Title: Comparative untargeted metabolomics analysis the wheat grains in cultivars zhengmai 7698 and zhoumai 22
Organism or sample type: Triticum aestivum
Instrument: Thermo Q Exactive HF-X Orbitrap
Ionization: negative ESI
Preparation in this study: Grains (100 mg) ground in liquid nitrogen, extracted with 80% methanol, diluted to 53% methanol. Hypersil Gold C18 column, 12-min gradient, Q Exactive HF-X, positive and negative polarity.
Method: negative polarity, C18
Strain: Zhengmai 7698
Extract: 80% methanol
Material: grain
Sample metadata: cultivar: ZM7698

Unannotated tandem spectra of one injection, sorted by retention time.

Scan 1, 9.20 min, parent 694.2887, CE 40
m/z | 174.957 | 300.968 | 301.010 | 448.736
I(rel) | 0.40 | 0.66 | 1.00 | 0.27

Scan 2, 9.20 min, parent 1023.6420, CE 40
m/z | 78.958 | 242.983 | 279.237 | 300.984 | 317.300 | 504.315 | 544.909 | 631.077 | 717.614 | 717.760 | 791.652
I(rel) | 0.08 | 0.07 | 0.29 | 1.00 | 0.09 | 0.23 | 0.10 | 0.08 | 0.12 | 0.24 | 0.08

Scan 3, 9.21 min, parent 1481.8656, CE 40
m/z | 112.984 | 149.129 | 261.011 | 300.989 | 710.996
I(rel) | 0.35 | 0.10 | 0.11 | 1.00 | 0.22

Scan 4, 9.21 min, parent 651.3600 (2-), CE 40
m/z | 174.956 | 221.654 | 221.676 | 271.023 | 300.947 | 300.997 | 520.455 | 566.315 | 679.274
I(rel) | 0.94 | 1.00 | 0.99 | 0.44 | 0.63 | 0.73 | 0.47 | 0.46 | 0.54

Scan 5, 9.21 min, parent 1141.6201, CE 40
m/z | 135.995 | 142.845 | 300.971 | 301.026 | 712.072
I(rel) | 0.20 | 0.25 | 1.00 | 0.43 | 0.22

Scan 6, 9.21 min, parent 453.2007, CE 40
m/z | 112.984 | 180.972 | 185.080 | 223.150 | 248.960 | 256.241 | 301.005 | 316.948 | 453.201
I(rel) | 1.00 | 0.24 | 0.03 | 0.05 | 0.37 | 0.03 | 0.07 | 0.05 | 0.45

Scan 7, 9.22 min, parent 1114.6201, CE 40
m/z | 279.237 | 300.967 | 301.008 | 595.297 | 625.984
I(rel) | 0.69 | 0.70 | 0.80 | 1.00 | 0.45

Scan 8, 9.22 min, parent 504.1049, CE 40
m/z | 78.958 | 168.043 | 224.069 | 279.233
I(rel) | 0.13 | 0.03 | 0.08 | 1.00

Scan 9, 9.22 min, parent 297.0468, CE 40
m/z | 56.074 | 132.981 | 149.008 | 160.977 | 228.992 | 256.987 | 264.984 | 276.993 | 281.019 | 297.051
I(rel) | 0.03 | 0.04 | 0.47 | 0.09 | 0.09 | 0.11 | 0.24 | 0.09 | 0.11 | 1.00

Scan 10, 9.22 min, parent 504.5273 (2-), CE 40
m/z | 78.958 | 224.069 | 279.233
I(rel) | 0.10 | 0.09 | 1.00

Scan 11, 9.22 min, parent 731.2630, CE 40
m/z | 165.151 | 194.074 | 197.827 | 252.293 | 300.964 | 301.015
I(rel) | 0.33 | 0.36 | 0.33 | 0.34 | 0.52 | 1.00

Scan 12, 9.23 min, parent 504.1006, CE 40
m/z | 78.958 | 168.043 | 224.069 | 279.233
I(rel) | 0.13 | 0.03 | 0.08 | 1.00

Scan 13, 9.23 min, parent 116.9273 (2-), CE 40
m/z | 56.581 | 62.629 | 96.910 | 116.928 | 134.276 | 159.240 | 171.602 | 202.099
I(rel) | 0.27 | 1.00 | 0.30 | 0.33 | 0.25 | 0.40 | 0.25 | 0.27

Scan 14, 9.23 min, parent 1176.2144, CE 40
m/z | 112.986 | 116.123 | 161.884 | 300.980 | 328.109 | 484.913 | 709.852 | 709.982 | 1072.081
I(rel) | 0.32 | 0.20 | 0.19 | 1.00 | 0.20 | 0.20 | 0.34 | 0.25 | 0.22

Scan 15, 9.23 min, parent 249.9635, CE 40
m/z | 112.984 | 113.988 | 206.165
I(rel) | 0.99 | 1.00 | 0.12

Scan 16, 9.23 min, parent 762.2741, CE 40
m/z | 101.908 | 300.960 | 301.011 | 688.968
I(rel) | 0.35 | 0.45 | 1.00 | 0.35

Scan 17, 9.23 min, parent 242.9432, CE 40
m/z | 118.965 | 146.960 | 160.976 | 174.955
I(rel) | 0.16 | 0.73 | 0.03 | 1.00

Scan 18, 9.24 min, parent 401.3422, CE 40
m/z | 81.034 | 112.986 | 282.043 | 300.992 | 359.336 | 360.999 | 401.343
I(rel) | 0.01 | 0.02 | 0.01 | 0.05 | 0.04 | 0.02 | 1.00

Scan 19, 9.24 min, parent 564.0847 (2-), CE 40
m/z | 78.958 | 213.450 | 224.069 | 279.201 | 279.233 | 504.310
I(rel) | 0.07 | 0.18 | 0.08 | 0.04 | 1.00 | 0.87

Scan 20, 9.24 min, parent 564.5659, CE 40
m/z | 56.034 | 78.958 | 152.997 | 215.914 | 224.069 | 279.201 | 279.233 | 504.310
I(rel) | 0.04 | 0.12 | 0.04 | 0.11 | 0.08 | 0.03 | 1.00 | 1.00

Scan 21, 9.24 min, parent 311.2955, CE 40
m/z | 118.965 | 146.960 | 149.096 | 174.955 | 183.014 | 242.944 | 300.981 | 311.295
I(rel) | 0.07 | 0.49 | 0.10 | 1.00 | 0.03 | 0.07 | 0.07 | 0.52

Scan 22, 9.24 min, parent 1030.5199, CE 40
m/z | 112.985 | 214.203 | 214.229 | 233.090 | 260.929 | 300.993 | 350.746 | 401.247 | 401.877 | 451.018 | 809.882
I(rel) | 0.11 | 1.00 | 0.27 | 0.08 | 0.08 | 0.40 | 0.08 | 0.08 | 0.08 | 0.08 | 0.10

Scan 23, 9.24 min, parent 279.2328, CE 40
m/z | 279.163 | 279.185 | 279.201 | 279.233
I(rel) | 0.01 | 0.03 | 0.04 | 1.00

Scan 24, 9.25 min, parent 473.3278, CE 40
m/z | 80.059 | 87.008 | 89.868 | 109.030 | 205.162 | 224.762 | 300.973 | 301.013 | 303.379
I(rel) | 0.34 | 0.57 | 0.32 | 0.36 | 0.61 | 0.41 | 1.00 | 0.67 | 0.43

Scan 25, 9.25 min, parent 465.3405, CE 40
m/z | 212.107 | 214.791 | 227.949 | 288.869 | 300.989 | 323.168 | 337.186 | 351.205 | 465.341
I(rel) | 0.03 | 0.03 | 0.03 | 0.03 | 0.32 | 0.05 | 0.14 | 0.06 | 1.00

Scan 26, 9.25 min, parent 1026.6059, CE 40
m/z | 196.114 | 215.085 | 234.103 | 279.237 | 300.970 | 301.014 | 459.042 | 482.419 | 507.279 | 640.511 | 713.272
I(rel) | 0.13 | 0.18 | 0.14 | 0.31 | 1.00 | 0.79 | 0.16 | 0.18 | 0.39 | 0.14 | 0.45

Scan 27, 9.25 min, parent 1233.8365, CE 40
m/z | 99.922 | 166.063 | 255.233 | 279.232 | 300.969 | 301.011 | 710.055 | 714.506 | 1039.311
I(rel) | 0.13 | 0.13 | 0.30 | 0.78 | 0.48 | 0.40 | 0.28 | 1.00 | 0.14

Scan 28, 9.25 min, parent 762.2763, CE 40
m/z | 105.045 | 121.150 | 176.927 | 298.170 | 301.000 | 344.241 | 360.885 | 710.049
I(rel) | 0.16 | 0.13 | 0.14 | 0.15 | 1.00 | 0.13 | 0.14 | 0.31

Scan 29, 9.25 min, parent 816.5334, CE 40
m/z | 114.960 | 279.239 | 297.846 | 300.949 | 301.006 | 316.273
I(rel) | 0.26 | 0.42 | 0.26 | 0.27 | 1.00 | 0.26

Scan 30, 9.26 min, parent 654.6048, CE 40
m/z | 50.947 | 174.150 | 214.134 | 235.136 | 253.221 | 255.236 | 300.987 | 309.316 | 475.519 | 530.908 | 578.842 | 654.605
I(rel) | 0.05 | 0.05 | 0.75 | 0.06 | 0.06 | 0.08 | 0.25 | 0.25 | 0.05 | 0.06 | 0.06 | 1.00
